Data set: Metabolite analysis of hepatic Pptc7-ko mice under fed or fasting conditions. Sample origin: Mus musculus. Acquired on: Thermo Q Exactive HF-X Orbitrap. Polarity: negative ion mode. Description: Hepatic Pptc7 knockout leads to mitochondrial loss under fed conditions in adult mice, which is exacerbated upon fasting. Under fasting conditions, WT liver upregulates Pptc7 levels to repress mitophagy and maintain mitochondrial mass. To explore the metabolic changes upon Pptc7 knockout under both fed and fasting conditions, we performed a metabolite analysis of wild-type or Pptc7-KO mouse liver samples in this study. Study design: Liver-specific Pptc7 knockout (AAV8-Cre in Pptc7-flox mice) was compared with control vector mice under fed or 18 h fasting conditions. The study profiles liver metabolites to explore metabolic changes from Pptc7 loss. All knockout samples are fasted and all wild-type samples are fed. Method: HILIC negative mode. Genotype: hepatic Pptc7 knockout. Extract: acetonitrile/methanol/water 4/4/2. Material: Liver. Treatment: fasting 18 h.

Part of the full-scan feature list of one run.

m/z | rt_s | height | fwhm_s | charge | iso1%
111.008 | 705 | 2.0e6 | 6 | - | -
336.898 | 705 | 1.8e6 | 7 | 1 | 22
337.000 | 705 | 1.7e6 | 5 | - | -
442.017 | 705 | 1.5e6 | 4 | - | -
261.014 | 705 | 1.4e6 | 3 | - | -
196.903 | 705 | 1.1e6 | 6 | - | -
229.083 | 705 | 9.6e5 | 4 | - | -
492.653 | 705 | 8.1e5 | 3 | - | -
273.883 | 705 | 6.6e5 | 6 | - | -
370.868 | 706 | 4.2e6 | 5 | 1 | 25
292.946 | 706 | 3.4e6 | 10 | - | -
272.883 | 706 | 3.3e6 | 5 | - | -
347.495 | 706 | 3.2e6 | 2 | 2 | 33
338.490 | 706 | 1.9e6 | 2 | 2 | 37
293.891 | 706 | 1.5e6 | 6 | - | -
311.901 | 706 | 1.4e6 | 6 | - | -
484.048 | 706 | 1.4e6 | 3 | - | -
554.123 | 706 | 1.4e6 | 3 | 1 | 22
600.011 | 706 | 1.4e6 | 3 | - | -
208.534 | 706 | 1.0e6 | 2 | - | -
430.836 | 706 | 9.8e5 | 4 | 1 | 32
386.484 | 706 | 9.5e5 | 2 | - | -
395.489 | 706 | 9.3e5 | 2 | 2 | 39
317.512 | 706 | 9.3e5 | 2 | - | -
356.501 | 706 | 9.2e5 | 2 | 2 | 48
414.977 | 706 | 9.1e5 | 3 | - | -
377.479 | 706 | 7.7e5 | 2 | - | -
540.044 | 706 | 7.1e5 | 2 | - | -
392.867 | 706 | 7.0e5 | 3 | - | -
274.880 | 706 | 6.8e5 | 4 | - | -
233.924 | 706 | 3.4e6 | 10 | - | -
208.934 | 706 | 3.1e6 | 6 | - | -
210.931 | 706 | 1.4e6 | 6 | - | -
200.056 | 706 | 8.9e5 | 5 | - | -
294.888 | 706 | 6.5e5 | 6 | - | -
500.023 | 707 | 5.7e5 | 3 | - | -
234.921 | 707 | 2.2e6 | 8 | - | -
236.953 | 707 | 1.2e6 | 3 | 1 | 21
314.930 | 707 | 1.1e6 | 4 | - | -
286.912 | 707 | 7.5e5 | 5 | - | -
237.950 | 707 | 7.4e5 | 4 | - | -
315.927 | 707 | 6.2e5 | 3 | - | -
487.100 | 708 | 4.8e6 | 4 | 1 | 15
547.121 | 708 | 3.3e6 | 4 | 1 | 16
391.908 | 708 | 1.2e6 | 4 | 1 | 24
569.103 | 708 | 5.5e5 | 4 | - | -
585.077 | 709 | 1.4e6 | 4 | 1 | 17
667.064 | 709 | 2.1e6 | 6 | 1 | 32
334.026 | 709 | 1.9e6 | 5 | 2 | 30
174.961 | 709 | 7.4e5 | 6 | - | -
333.028 | 710 | 3.9e6 | 5 | 2 | 29
742.068 | 710 | 2.8e6 | 5 | 1 | 26
620.020 | 710 | 1.2e6 | 5 | 1 | 16
174.953 | 710 | 4.6e6 | 7 | - | -
633.127 | 710 | 2.0e6 | 5 | 1 | 26
780.024 | 710 | 8.5e5 | 4 | 1 | 38
705.020 | 710 | 8.0e5 | 5 | 1 | 29
234.975 | 710 | 7.6e5 | 10 | - | -
96.975 | 710 | 7.3e5 | 3 | - | -
272.089 | 710 | 6.8e5 | 4 | - | -
671.084 | 711 | 6.6e5 | 4 | 1 | 22
156.943 | 711 | 5.5e5 | 9 | - | -
343.024 | 712 | 4.7e6 | 3 | 2 | 27
146.965 | 712 | 4.6e6 | 6 | - | -
316.059 | 712 | 2.9e6 | 3 | 2 | 21
687.056 | 712 | 2.8e6 | 3 | 1 | 27
335.037 | 712 | 2.0e6 | 3 | - | -
325.045 | 712 | 1.7e6 | 3 | 2 | 26
725.012 | 712 | 1.5e6 | 3 | 1 | 27
344.022 | 712 | 1.0e6 | 3 | - | -
172.810 | 712 | 6.8e5 | 9 | - | -
411.029 | 712 | 5.9e5 | 2 | - | -
91.029 | 712 | 1.1e6 | 13 | - | -
85.003 | 713 | 8.0e5 | 17 | - | -
112.051 | 714 | 2.1e6 | 8 | - | -
134.046 | 714 | 1.8e6 | 37 | 1 | 8
101.023 | 714 | 8.1e5 | 165 | - | -
309.087 | 715 | 4.2e6 | 5 | 1 | 8
347.043 | 715 | 3.0e6 | 4 | 1 | 9
116.024 | 715 | 1.5e6 | 94 | 1 | 8
384.999 | 715 | 1.3e6 | 4 | - | -
482.976 | 715 | 8.7e5 | 4 | - | -
289.115 | 716 | 1.1e6 | 4 | - | -
327.071 | 716 | 9.1e5 | 4 | - | -
157.027 | 716 | 2.9e6 | 13 | - | -
504.845 | 716 | 6.6e5 | 9 | - | -
428.856 | 717 | 1.8e6 | 10 | - | -
466.889 | 717 | 1.6e6 | 11 | 1 | 20
292.924 | 717 | 1.3e6 | 12 | - | -
406.868 | 717 | 1.2e6 | 11 | - | -
390.901 | 717 | 1.2e6 | 10 | - | -
157.092 | 717 | 1.0e6 | 6 | - | -
526.833 | 717 | 1.0e6 | 7 | - | -
355.919 | 717 | 9.6e5 | 7 | - | -
564.865 | 717 | 9.3e5 | 9 | - | -
602.822 | 717 | 6.8e5 | 9 | 1 | 29
330.956 | 717 | 6.5e5 | 17 | - | -
157.120 | 717 | 4.0e6 | 7 | 1 | 5
451.925 | 717 | 3.2e6 | 7 | - | -
252.039 | 717 | 7.2e5 | 4 | - | -
158.858 | 717 | 6.6e5 | 7 | - | -
308.891 | 717 | 5.6e5 | 10 | - | -
156.953 | 718 | 3.1e6 | 6 | - | -
330.879 | 718 | 2.4e6 | 11 | - | -
159.991 | 718 | 2.3e6 | 11 | - | -
368.911 | 718 | 1.7e6 | 14 | - | -
549.902 | 718 | 1.4e6 | 7 | - | -
156.886 | 718 | 1.2e6 | 3 | - | -
744.853 | 718 | 1.1e6 | 7 | 1 | 27
506.888 | 718 | 1.0e6 | 8 | - | -
453.923 | 718 | 9.7e5 | 7 | - | -
454.917 | 718 | 8.9e5 | 7 | - | -
436.906 | 718 | 7.0e5 | 6 | - | -
686.811 | 718 | 6.7e5 | 7 | - | -
156.508 | 718 | 9.4e5 | 6 | - | -
338.929 | 718 | 8.9e5 | 7 | - | -
353.948 | 720 | 4.4e6 | 8 | - | -
646.876 | 720 | 3.8e6 | 7 | 1 | 20
453.896 | 720 | 7.9e5 | 7 | 1 | 22
356.940 | 720 | 6.9e5 | 8 | - | -
550.897 | 720 | 4.1e6 | 7 | - | -
139.975 | 720 | 2.6e6 | 11 | 1 | 6
408.911 | 720 | 1.5e6 | 8 | - | -
310.934 | 720 | 1.2e6 | 9 | - | -
355.946 | 720 | 1.0e6 | 8 | - | -
132.945 | 720 | 8.3e5 | 13 | - | -
157.475 | 720 | 7.6e5 | 4 | - | -
533.928 | 720 | 5.9e5 | 10 | - | -
552.896 | 720 | 5.6e5 | 7 | - | -
91.029 | 721 | 8.2e5 | 4 | - | -
187.001 | 721 | 7.2e5 | 9 | - | -
728.879 | 721 | 5.6e5 | 4 | - | -
532.925 | 722 | 4.4e6 | 7 | - | -
630.902 | 722 | 1.8e6 | 7 | 1 | 22
534.923 | 722 | 1.2e6 | 6 | 1 | 20
160.992 | 722 | 5.5e5 | 10 | - | -
365.052 | 722 | 6.7e5 | 4 | - | -
428.877 | 722 | 6.0e5 | 16 | - | -
156.888 | 722 | 5.5e5 | 5 | - | -
327.096 | 724 | 1.0e6 | 5 | 1 | 19
124.006 | 724 | 2.5e6 | 19 | - | -
289.140 | 724 | 2.0e6 | 5 | 1 | 12
392.937 | 725 | 6.5e5 | 6 | - | -
294.960 | 725 | 6.0e5 | 6 | - | -
162.939 | 725 | 3.1e6 | 6 | - | -
74.024 | 725 | 1.4e6 | 23 | - | -
314.905 | 725 | 8.1e5 | 7 | - | -
614.928 | 725 | 7.8e5 | 6 | - | -
390.893 | 725 | 5.5e5 | 5 | - | -
516.951 | 726 | 1.8e6 | 8 | 1 | 15
598.954 | 726 | 7.6e5 | 7 | - | -
396.908 | 726 | 6.7e5 | 5 | - | -
141.127 | 726 | 1.2e6 | 3 | - | -
376.963 | 727 | 6.1e5 | 7 | - | -
322.994 | 728 | 1.2e6 | 10 | - | -
141.104 | 728 | 7.5e5 | 10 | - | -
276.950 | 728 | 5.5e5 | 8 | - | -
141.123 | 728 | 4.6e6 | 6 | - | -
91.029 | 728 | 1.1e6 | 9 | - | -
140.984 | 729 | 3.8e6 | 10 | - | -
278.986 | 729 | 7.9e5 | 11 | - | -
141.514 | 729 | 6.8e5 | 8 | - | -
500.977 | 729 | 2.3e6 | 8 | - | -
582.980 | 729 | 1.3e6 | 7 | 1 | 22
140.608 | 729 | 8.5e5 | 8 | - | -
141.426 | 729 | 8.2e5 | 4 | - | -
485.003 | 730 | 5.1e6 | 7 | - | -
306.026 | 730 | 4.0e6 | 7 | 1 | 18
141.048 | 730 | 3.0e6 | 3 | - | -
298.931 | 730 | 1.1e6 | 10 | - | -
360.989 | 730 | 1.1e6 | 8 | - | -
649.009 | 730 | 8.5e5 | 5 | - | -
380.934 | 730 | 7.0e5 | 8 | - | -
127.996 | 730 | 6.6e5 | 9 | - | -
664.983 | 730 | 6.3e5 | 5 | - | -
299.006 | 730 | 5.6e5 | 14 | - | -
260.975 | 730 | 1.1e6 | 9 | - | -
225.994 | 730 | 6.6e5 | 7 | - | -
140.605 | 731 | 6.8e5 | 7 | - | -
141.429 | 731 | 6.8e5 | 11 | - | -
178.972 | 731 | 3.9e6 | 14 | 1 | 3
254.961 | 731 | 3.6e6 | 553 | - | -
551.032 | 731 | 2.4e6 | 5 | 1 | 15
567.006 | 731 | 2.1e6 | 6 | 1 | 18
181.009 | 731 | 1.6e6 | 9 | - | -
282.957 | 731 | 1.6e6 | 6 | - | -
263.012 | 731 | 1.4e6 | 7 | - | -
345.015 | 731 | 1.3e6 | 7 | - | -
358.945 | 731 | 1.1e6 | 7 | - | -
116.971 | 731 | 1.0e6 | 13 | - | -
209.004 | 731 | 8.7e5 | 8 | - | -
633.035 | 731 | 7.9e5 | 4 | 1 | 31
291.007 | 731 | 7.8e5 | 6 | - | -
374.919 | 731 | 7.7e5 | 11 | - | -
456.923 | 731 | 7.0e5 | 9 | - | -
486.006 | 731 | 6.7e5 | 7 | - | -
427.018 | 731 | 5.5e5 | 6 | - | -
99.005 | 732 | 1.9e6 | 13 | - | -
442.992 | 732 | 8.3e5 | 6 | - | -
364.960 | 732 | 7.7e5 | 6 | - | -
